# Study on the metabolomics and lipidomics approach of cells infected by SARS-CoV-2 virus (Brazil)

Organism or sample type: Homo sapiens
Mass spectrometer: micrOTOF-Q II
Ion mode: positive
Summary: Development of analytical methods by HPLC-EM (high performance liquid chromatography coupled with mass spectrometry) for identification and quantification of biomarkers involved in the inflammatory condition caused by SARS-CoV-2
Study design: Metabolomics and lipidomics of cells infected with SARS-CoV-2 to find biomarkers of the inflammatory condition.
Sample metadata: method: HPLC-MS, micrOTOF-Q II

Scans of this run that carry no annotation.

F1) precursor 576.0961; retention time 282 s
<pre>
113.024[20]
124.031[20]
126.010[26]
346.016[62]
352.060[52]
357.072[21]
398.045[18]
412.068[22]
443.978[26]
496.105[23]
514.106[100]
515.084[22]
532.126[39]
558.083[59]
</pre>

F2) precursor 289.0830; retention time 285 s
<pre>
67.919[33]
114.006[9]
116.072[43]
142.014[62]
167.034[54]
271.132[21]
272.026[16]
287.076[100]
</pre>

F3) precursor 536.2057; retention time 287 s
<pre>
112.094[5]
129.091[5]
138.082[5]
272.023[9]
279.091[6]
283.990[5]
285.015[8]
302.028[6]
342.173[17]
350.177[6]
450.962[6]
518.201[100]
518.377[7]
519.198[26]
</pre>

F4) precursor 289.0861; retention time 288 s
<pre>
98.855[2]
117.048[9]
155.018[7]
273.056[6]
287.092[9]
289.087[100]
</pre>

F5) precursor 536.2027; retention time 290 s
<pre>
137.039[9]
272.004[16]
281.105[9]
287.002[11]
342.169[33]
345.993[10]
355.010[10]
463.019[10]
471.926[10]
474.023[11]
506.262[11]
518.201[100]
519.212[36]
521.221[10]
</pre>

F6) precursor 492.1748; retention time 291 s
<pre>
107.043[9]
126.120[8]
129.066[7]
137.085[9]
163.061[11]
267.120[9]
299.122[9]
302.037[9]
316.151[48]
317.147[17]
322.875[8]
340.029[9]
389.414[8]
492.182[100]
</pre>

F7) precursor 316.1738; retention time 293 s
<pre>
97.024[2]
105.034[2]
107.048[4]
109.070[7]
110.059[3]
121.036[1]
125.062[3]
127.076[3]
128.082[2]
155.073[3]
284.143[1]
313.830[1]
314.119[2]
316.172[100]
</pre>

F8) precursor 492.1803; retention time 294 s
<pre>
94.053[9]
99.083[8]
112.094[9]
137.053[26]
138.049[9]
293.101[9]
299.136[32]
300.122[14]
316.151[100]
317.150[19]
354.120[10]
373.955[9]
389.952[11]
472.847[10]
</pre>

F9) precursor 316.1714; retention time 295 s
<pre>
93.044[4]
102.072[4]
107.048[7]
109.059[8]
112.068[6]
120.045[15]
137.055[4]
138.070[4]
155.070[4]
257.104[3]
294.892[5]
313.770[4]
314.140[7]
316.175[100]
</pre>

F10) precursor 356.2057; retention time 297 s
<pre>
85.998[56]
99.084[45]
105.027[68]
108.054[65]
121.062[80]
132.039[90]
141.092[63]
268.057[80]
269.014[35]
298.039[68]
311.057[59]
311.200[100]
313.041[35]
351.998[38]
</pre>

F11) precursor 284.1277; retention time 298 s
<pre>
99.040[4]
103.038[100]
104.047[12]
118.068[8]
119.061[7]
125.006[9]
147.055[4]
155.045[5]
</pre>

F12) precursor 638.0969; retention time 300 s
<pre>
111.086[4]
114.061[5]
132.054[8]
138.050[4]
265.961[4]
293.099[100]
294.101[34]
309.154[4]
344.203[4]
346.019[25]
347.020[14]
364.996[4]
499.058[4]
596.248[4]
</pre>

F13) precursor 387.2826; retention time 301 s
<pre>
91.040[9]
97.060[16]
98.063[14]
103.044[10]
109.060[14]
111.043[19]
129.051[10]
141.006[11]
271.202[55]
302.014[10]
305.956[10]
371.228[10]
378.039[10]
387.286[100]
</pre>

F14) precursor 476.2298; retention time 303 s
<pre>
89.048[5]
95.011[14]
108.078[5]
110.070[4]
206.171[4]
265.137[4]
266.126[5]
283.170[100]
284.179[25]
313.158[4]
343.996[4]
346.020[7]
365.171[5]
457.227[5]
</pre>

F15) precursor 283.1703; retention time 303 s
<pre>
98.997[3]
99.039[3]
103.037[100]
104.042[5]
119.065[14]
147.060[4]
</pre>

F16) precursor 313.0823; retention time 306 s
<pre>
96.039[8]
103.036[100]
112.020[4]
121.081[4]
131.069[12]
133.083[11]
140.012[5]
166.031[3]
271.072[7]
279.144[6]
297.157[32]
298.157[4]
</pre>

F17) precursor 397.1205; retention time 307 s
<pre>
71.099[13]
95.009[13]
122.075[12]
125.000[12]
138.022[19]
261.028[10]
265.070[14]
274.035[13]
305.016[10]
321.010[12]
329.087[14]
343.085[10]
358.092[9]
397.123[100]
</pre>

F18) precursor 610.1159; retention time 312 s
<pre>
101.068[9]
112.099[7]
130.048[42]
136.071[13]
258.048[7]
265.120[100]
266.125[10]
302.021[19]
303.015[13]
346.010[31]
347.017[23]
348.080[6]
437.299[5]
596.252[6]
</pre>

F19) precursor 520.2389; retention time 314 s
<pre>
137.060[6]
143.055[4]
298.116[3]
313.146[4]
327.200[100]
328.202[18]
344.185[43]
345.199[6]
368.128[25]
369.134[6]
</pre>

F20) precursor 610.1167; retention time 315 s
<pre>
91.052[6]
111.088[7]
112.094[8]
129.067[8]
130.050[26]
265.119[100]
266.115[15]
302.030[9]
303.261[4]
324.175[4]
344.026[5]
346.008[20]
347.045[8]
349.018[6]
</pre>

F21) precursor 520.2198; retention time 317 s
<pre>
137.059[5]
143.048[1]
151.076[1]
282.126[1]
298.116[1]
313.144[2]
327.199[20]
328.204[2]
344.186[38]
345.188[7]
368.135[7]
520.216[100]
</pre>

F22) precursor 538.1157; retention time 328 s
<pre>
269.994[38]
271.011[30]
271.999[61]
273.008[24]
343.094[92]
344.099[39]
345.087[100]
346.099[38]
349.062[7]
422.000[6]
463.035[9]
465.032[18]
536.126[62]
538.116[71]
</pre>

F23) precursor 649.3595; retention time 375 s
<pre>
103.036[38]
104.048[4]
133.086[10]
279.134[5]
309.193[10]
323.169[7]
353.213[8]
397.236[7]
415.250[5]
441.272[6]
547.330[6]
635.384[100]
636.386[10]
649.364[20]
</pre>

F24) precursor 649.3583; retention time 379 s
<pre>
103.037[73]
133.088[9]
283.172[5]
309.192[9]
323.176[6]
353.227[6]
367.191[5]
397.238[7]
547.360[7]
591.374[5]
631.341[5]
635.379[100]
636.384[21]
649.362[32]
</pre>

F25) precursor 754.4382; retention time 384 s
<pre>
103.036[13]
133.078[2]
280.145[1]
324.153[1]
327.202[1]
353.213[3]
367.201[2]
411.218[2]
441.266[3]
455.227[2]
737.417[28]
738.405[13]
739.435[2]
754.444[100]
</pre>

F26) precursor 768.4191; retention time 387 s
<pre>
103.036[28]
147.066[1]
279.141[1]
323.173[3]
327.207[1]
367.190[2]
411.210[1]
455.257[3]
587.346[1]
705.396[2]
751.386[15]
752.390[7]
753.400[2]
768.423[100]
</pre>

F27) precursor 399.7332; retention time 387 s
<pre>
102.060[6]
103.037[100]
121.090[6]
131.077[7]
133.082[28]
177.110[7]
259.959[7]
267.173[6]
283.179[7]
300.154[10]
307.173[7]
342.179[6]
392.153[6]
398.168[9]
</pre>

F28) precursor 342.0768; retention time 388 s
<pre>
103.034[33]
261.080[25]
262.092[23]
270.036[13]
287.071[14]
297.059[100]
298.065[28]
299.055[39]
300.013[10]
314.074[11]
324.065[38]
326.062[12]
327.208[10]
342.076[91]
</pre>

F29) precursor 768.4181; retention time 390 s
<pre>
103.037[37]
131.066[1]
279.141[3]
323.163[4]
324.169[2]
367.197[3]
411.214[2]
455.250[2]
499.268[2]
705.400[3]
706.405[2]
751.389[14]
752.396[10]
768.420[100]
</pre>

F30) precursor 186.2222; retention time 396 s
<pre>
100.063[9]
128.137[10]
130.025[4]
130.158[100]
149.060[11]
186.224[9]
</pre>

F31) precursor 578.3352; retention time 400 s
<pre>
103.043[42]
131.073[13]
279.174[13]
341.167[12]
374.020[17]
385.196[13]
386.215[14]
475.257[18]
517.265[11]
520.923[12]
561.304[100]
561.528[15]
562.317[42]
563.311[14]
</pre>

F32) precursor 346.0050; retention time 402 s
<pre>
97.070[17]
99.087[26]
111.084[14]
112.099[56]
113.961[7]
114.927[7]
136.064[8]
138.993[8]
156.086[7]
258.029[29]
259.027[8]
302.019[100]
303.017[27]
344.082[11]
</pre>

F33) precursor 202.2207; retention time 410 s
<pre>
100.109[52]
101.112[4]
102.093[4]
137.091[3]
142.159[100]
143.160[21]
147.042[4]
147.154[3]
202.218[8]
</pre>

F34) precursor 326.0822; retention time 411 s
<pre>
102.045[2]
103.040[2]
129.057[1]
249.082[1]
258.044[1]
283.042[1]
284.052[1]
285.061[2]
289.048[1]
290.105[3]
291.114[13]
292.118[3]
309.061[2]
326.084[100]
</pre>

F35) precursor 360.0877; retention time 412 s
<pre>
103.033[3]
117.057[3]
123.024[5]
273.057[26]
274.058[10]
275.050[7]
285.051[4]
287.075[7]
289.047[3]
341.240[3]
346.017[3]
358.090[3]
358.249[5]
360.090[100]
</pre>

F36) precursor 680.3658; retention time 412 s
<pre>
103.036[42]
104.035[8]
309.145[4]
315.070[8]
323.172[11]
324.162[4]
328.098[6]
367.194[6]
411.218[9]
561.328[6]
617.319[8]
663.338[39]
664.336[23]
680.372[100]
</pre>

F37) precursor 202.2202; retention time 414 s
<pre>
100.108[59]
142.157[100]
143.158[14]
146.152[11]
</pre>

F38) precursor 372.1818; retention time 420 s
<pre>
103.037[100]
111.042[6]
133.086[5]
147.059[4]
279.146[40]
280.150[5]
291.144[4]
295.246[4]
297.148[8]
309.162[28]
311.013[4]
354.045[4]
355.046[4]
355.162[19]
</pre>

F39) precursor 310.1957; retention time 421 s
<pre>
93.065[5]
97.025[5]
99.030[5]
103.048[11]
105.074[3]
107.053[4]
108.067[4]
122.115[5]
129.077[5]
131.088[4]
238.297[4]
263.097[5]
285.166[3]
310.196[100]
</pre>

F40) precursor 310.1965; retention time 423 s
<pre>
91.047[11]
93.072[6]
99.029[7]
103.031[26]
110.987[6]
111.116[8]
140.994[5]
154.073[6]
251.133[6]
260.077[6]
277.088[9]
285.137[6]
290.888[7]
310.199[100]
</pre>

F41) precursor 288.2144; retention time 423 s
<pre>
105.030[18]
120.079[12]
171.007[3]
288.217[100]
</pre>

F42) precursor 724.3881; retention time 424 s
<pre>
103.044[53]
131.102[31]
290.150[30]
293.107[66]
346.002[36]
353.032[26]
368.008[26]
386.196[28]
535.255[26]
647.035[44]
690.995[100]
693.024[27]
707.375[41]
722.487[37]
</pre>

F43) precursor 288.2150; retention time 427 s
<pre>
108.066[10]
117.082[20]
128.062[10]
171.009[12]
219.153[9]
229.131[14]
252.819[4]
286.076[10]
288.217[100]
</pre>

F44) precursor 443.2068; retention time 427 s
<pre>
103.037[100]
105.059[21]
125.014[24]
126.058[25]
128.052[24]
212.014[27]
302.021[98]
303.037[31]
329.224[34]
380.988[30]
389.282[22]
420.180[24]
425.175[22]
441.147[22]
</pre>

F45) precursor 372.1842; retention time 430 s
<pre>
101.053[5]
103.035[100]
105.020[6]
115.058[5]
133.085[8]
149.078[7]
273.052[9]
279.147[16]
309.150[36]
313.026[5]
337.236[5]
341.128[5]
355.169[18]
369.829[5]
</pre>

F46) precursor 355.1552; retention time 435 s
<pre>
103.029[100]
105.029[85]
107.065[22]
117.073[32]
119.097[30]
125.094[19]
252.994[33]
256.148[36]
268.178[29]
289.031[19]
294.120[37]
303.013[35]
329.223[21]
340.260[27]
</pre>

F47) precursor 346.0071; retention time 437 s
<pre>
97.078[19]
111.092[21]
112.103[89]
113.100[22]
115.973[9]
128.051[9]
129.991[10]
131.969[10]
258.026[36]
302.021[100]
303.011[10]
314.115[11]
344.073[10]
346.010[10]
</pre>

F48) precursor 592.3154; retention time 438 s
<pre>
103.036[100]
104.038[8]
279.148[19]
295.171[7]
323.163[9]
346.006[11]
346.999[8]
367.196[13]
429.243[8]
517.268[10]
529.285[14]
575.284[36]
576.287[13]
592.317[84]
</pre>

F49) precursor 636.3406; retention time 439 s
<pre>
103.033[32]
114.052[11]
160.056[9]
281.026[6]
293.098[100]
309.193[7]
323.160[12]
324.168[9]
346.010[14]
573.307[14]
619.327[32]
620.305[18]
625.009[7]
636.340[82]
</pre>

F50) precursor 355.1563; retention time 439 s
<pre>
91.053[38]
98.096[43]
103.046[100]
104.040[42]
105.041[27]
114.083[43]
116.041[37]
131.056[59]
155.972[55]
279.155[42]
309.299[47]
312.984[26]
319.171[38]
351.147[26]
</pre>

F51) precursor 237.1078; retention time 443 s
<pre>
102.046[33]
116.047[41]
117.050[28]
128.042[54]
135.084[30]
152.061[97]
163.051[34]
166.061[69]
180.104[27]
192.078[65]
193.095[28]
194.099[100]
195.096[54]
235.208[27]
</pre>

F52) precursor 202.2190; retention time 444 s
<pre>
100.107[100]
132.956[13]
142.151[50]
146.129[7]
179.981[13]
</pre>

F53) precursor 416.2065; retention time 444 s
<pre>
103.035[100]
123.052[4]
135.076[5]
163.085[4]
277.133[9]
279.137[22]
295.172[5]
297.142[5]
313.204[4]
323.174[16]
341.182[5]
353.189[8]
355.161[4]
399.183[15]
</pre>

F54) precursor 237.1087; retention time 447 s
<pre>
90.042[21]
92.048[18]
106.059[21]
107.076[21]
115.052[18]
117.055[100]
126.039[24]
130.036[22]
152.064[20]
165.081[29]
191.060[21]
192.083[45]
193.085[28]
194.101[62]
</pre>

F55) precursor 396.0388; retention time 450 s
<pre>
77.050[79]
95.089[40]
103.040[53]
125.011[64]
136.002[41]
260.996[53]
274.094[63]
293.089[41]
319.159[40]
336.972[46]
344.157[46]
346.011[46]
361.222[57]
394.109[100]
</pre>

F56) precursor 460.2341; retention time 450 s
<pre>
103.036[100]
113.093[4]
124.997[16]
270.175[5]
279.139[6]
302.009[5]
323.169[15]
339.209[10]
346.004[24]
397.209[24]
398.206[5]
443.212[15]
443.323[4]
444.209[6]
</pre>

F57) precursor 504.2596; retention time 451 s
<pre>
103.035[100]
147.067[9]
279.149[15]
291.115[5]
295.174[6]
312.013[6]
326.084[7]
328.094[5]
367.202[13]
411.199[9]
429.240[6]
441.225[33]
487.232[37]
488.236[12]
</pre>

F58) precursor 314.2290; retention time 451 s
<pre>
85.032[2]
95.075[3]
115.042[1]
135.107[2]
145.089[3]
255.109[3]
255.178[3]
256.126[2]
276.049[3]
286.117[2]
287.159[3]
299.142[2]
312.206[3]
314.231[100]
</pre>

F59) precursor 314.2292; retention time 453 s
<pre>
97.060[7]
102.080[5]
107.083[4]
111.116[3]
119.083[4]
131.914[3]
135.109[3]
176.046[4]
255.166[4]
257.064[4]
257.156[4]
277.191[3]
312.219[5]
314.231[100]
</pre>

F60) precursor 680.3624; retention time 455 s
<pre>
103.039[17]
316.158[8]
346.007[16]
347.923[7]
368.202[7]
412.036[10]
444.054[8]
473.289[8]
557.143[8]
564.237[7]
641.876[8]
663.347[35]
664.348[24]
680.359[100]
</pre>

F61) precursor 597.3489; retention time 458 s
<pre>
105.066[23]
107.075[14]
121.103[20]
269.220[19]
339.321[15]
367.300[27]
385.305[100]
386.313[57]
395.198[14]
525.304[19]
539.264[16]
544.329[20]
561.346[42]
562.350[25]
</pre>

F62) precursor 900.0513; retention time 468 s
<pre>
126.047[100]
274.086[46]
355.174[43]
366.130[72]
398.044[67]
421.963[47]
504.266[66]
557.052[46]
558.057[57]
573.290[48]
657.228[79]
742.026[53]
743.043[54]
744.124[42]
</pre>

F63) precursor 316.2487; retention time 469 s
<pre>
97.993[3]
108.076[3]
109.095[4]
145.090[2]
257.165[11]
265.194[3]
273.756[1]
297.767[2]
310.987[3]
314.215[3]
314.694[1]
316.249[100]
</pre>

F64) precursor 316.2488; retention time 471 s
<pre>
95.078[63]
105.067[60]
144.091[30]
181.917[34]
240.771[51]
257.073[68]
257.172[100]
275.773[11]
279.118[58]
300.096[58]
314.226[88]
</pre>

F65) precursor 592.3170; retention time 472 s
<pre>
103.037[100]
323.186[13]
346.009[32]
346.147[13]
347.014[17]
367.189[16]
390.001[30]
434.005[16]
499.277[15]
517.023[12]
529.271[20]
530.285[20]
575.294[46]
576.317[14]
</pre>

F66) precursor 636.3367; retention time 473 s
<pre>
103.037[47]
132.066[32]
293.099[86]
294.096[10]
307.179[10]
323.171[9]
346.016[19]
386.314[22]
473.276[12]
544.342[11]
573.319[15]
619.324[68]
620.330[18]
636.336[100]
</pre>

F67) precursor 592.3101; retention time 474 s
<pre>
69.012[12]
103.038[75]
144.062[11]
263.235[10]
279.142[17]
285.008[11]
302.011[21]
323.168[14]
383.288[19]
529.273[38]
575.293[48]
576.297[12]
589.193[10]
592.318[100]
</pre>

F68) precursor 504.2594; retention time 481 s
<pre>
103.040[100]
105.049[8]
126.010[7]
147.094[7]
280.131[8]
285.123[8]
297.148[7]
326.311[8]
367.184[11]
383.220[14]
411.250[10]
441.231[44]
469.350[10]
487.241[30]
</pre>

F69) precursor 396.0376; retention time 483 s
<pre>
112.099[12]
117.071[10]
126.007[51]
260.209[29]
279.086[30]
287.127[23]
302.930[43]
345.922[52]
346.104[19]
379.311[100]
381.288[35]
388.840[44]
392.813[32]
394.108[38]
</pre>

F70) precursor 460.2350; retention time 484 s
<pre>
103.036[100]
121.052[6]
279.142[9]
297.158[8]
302.005[7]
323.163[11]
341.171[6]
346.005[27]
357.189[7]
367.194[9]
397.214[15]
398.219[9]
443.204[8]
444.205[9]
</pre>

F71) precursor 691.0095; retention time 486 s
<pre>
114.087[37]
243.007[32]
320.133[33]
346.002[100]
348.020[32]
383.962[42]
384.333[44]
390.001[46]
399.352[35]
462.034[48]
480.277[45]
604.009[34]
616.909[33]
647.026[72]
</pre>

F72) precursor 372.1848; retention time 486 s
<pre>
103.041[100]
121.076[13]
133.077[14]
147.086[13]
251.145[14]
279.146[79]
280.147[13]
309.163[50]
310.180[22]
355.024[16]
355.164[57]
355.265[32]
356.258[13]
369.892[13]
</pre>

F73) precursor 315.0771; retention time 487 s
<pre>
99.004[11]
278.213[8]
281.262[12]
296.916[3]
297.103[13]
297.231[12]
312.741[6]
313.224[11]
315.074[100]
</pre>

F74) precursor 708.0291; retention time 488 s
<pre>
132.063[12]
288.947[13]
294.095[10]
302.030[17]
330.978[9]
344.998[9]
346.003[27]
408.958[9]
549.000[19]
645.026[13]
647.019[100]
648.035[16]
691.015[74]
692.028[16]
</pre>

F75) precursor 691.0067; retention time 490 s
<pre>
145.126[19]
195.171[20]
302.014[32]
324.060[36]
346.008[100]
432.341[21]
481.310[22]
509.232[20]
572.990[25]
581.445[24]
603.023[24]
647.064[25]
648.032[32]
649.101[19]
</pre>

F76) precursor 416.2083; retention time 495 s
<pre>
100.035[10]
103.038[100]
105.059[12]
113.061[10]
133.092[9]
138.009[11]
146.134[9]
257.023[9]
279.226[10]
297.160[11]
323.163[27]
353.171[25]
370.048[11]
399.194[26]
</pre>

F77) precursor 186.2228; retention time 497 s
<pre>
98.986[22]
116.042[21]
130.159[100]
131.168[25]
186.222[34]
</pre>

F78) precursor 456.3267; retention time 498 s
<pre>
103.031[2]
149.027[1]
277.219[6]
281.761[1]
287.204[1]
295.243[3]
329.133[2]
361.232[3]
379.241[11]
380.268[2]
412.865[2]
414.286[2]
439.294[2]
456.329[100]
</pre>

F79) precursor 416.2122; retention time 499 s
<pre>
99.040[6]
103.038[100]
104.041[15]
125.056[12]
130.153[6]
262.074[6]
279.130[7]
296.054[6]
313.183[7]
326.057[8]
348.896[6]
353.180[42]
377.009[7]
399.380[6]
</pre>

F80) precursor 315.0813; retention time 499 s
<pre>
103.015[33]
119.093[40]
121.102[69]
124.898[22]
126.102[11]
156.026[100]
156.167[15]
296.144[64]
299.127[49]
313.120[51]
313.340[31]
</pre>

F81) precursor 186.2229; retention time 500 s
<pre>
128.138[41]
130.158[100]
131.168[24]
</pre>

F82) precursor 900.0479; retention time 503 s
<pre>
260.061[37]
285.009[33]
326.061[45]
327.090[34]
396.059[41]
397.046[69]
437.221[34]
543.016[35]
555.030[67]
556.070[45]
557.052[83]
558.063[100]
742.068[34]
743.076[37]
</pre>

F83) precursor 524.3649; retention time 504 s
<pre>
98.989[11]
102.047[11]
112.076[16]
125.003[17]
133.026[12]
160.135[11]
287.187[11]
302.008[10]
346.018[12]
348.817[11]
377.985[11]
383.848[13]
385.289[14]
524.371[100]
</pre>

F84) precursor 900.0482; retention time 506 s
<pre>
112.023[53]
167.032[50]
302.005[37]
324.053[50]
348.105[43]
355.420[37]
396.037[73]
398.106[42]
555.037[100]
556.065[69]
557.056[98]
741.019[38]
743.121[51]
767.654[43]
</pre>

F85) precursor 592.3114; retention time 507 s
<pre>
103.036[51]
288.947[13]
302.008[15]
343.162[53]
344.167[25]
367.174[9]
390.004[12]
416.303[10]
434.037[10]
466.245[13]
529.267[10]
575.295[46]
576.298[16]
592.318[100]
</pre>

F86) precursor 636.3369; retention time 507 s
<pre>
103.033[61]
114.046[10]
242.976[11]
279.139[22]
293.099[72]
323.995[24]
346.019[33]
363.255[9]
367.185[10]
385.320[11]
453.238[12]
458.089[10]
619.307[24]
636.339[100]
</pre>

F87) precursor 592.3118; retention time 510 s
<pre>
103.037[52]
261.120[10]
310.027[14]
323.170[28]
343.155[67]
355.036[12]
417.315[13]
472.730[10]
530.297[10]
554.151[12]
575.282[49]
576.292[21]
577.295[10]
592.317[100]
</pre>

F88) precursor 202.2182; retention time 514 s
<pre>
100.103[30]
101.103[10]
142.048[6]
142.160[100]
143.168[30]
</pre>

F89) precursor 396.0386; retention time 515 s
<pre>
91.046[42]
95.046[38]
115.055[39]
136.083[34]
207.065[35]
276.008[29]
302.016[100]
308.726[46]
323.265[49]
324.217[29]
344.084[31]
361.258[44]
379.333[63]
380.370[31]
</pre>

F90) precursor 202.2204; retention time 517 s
<pre>
97.025[23]
98.086[27]
100.107[83]
132.982[15]
142.156[100]
143.039[10]
143.151[28]
146.141[21]
</pre>

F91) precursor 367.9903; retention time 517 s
<pre>
120.036[23]
263.033[17]
264.989[100]
265.994[26]
281.999[14]
282.977[15]
305.912[9]
307.245[19]
318.951[11]
323.995[69]
324.994[11]
346.220[18]
351.209[19]
366.138[16]
</pre>
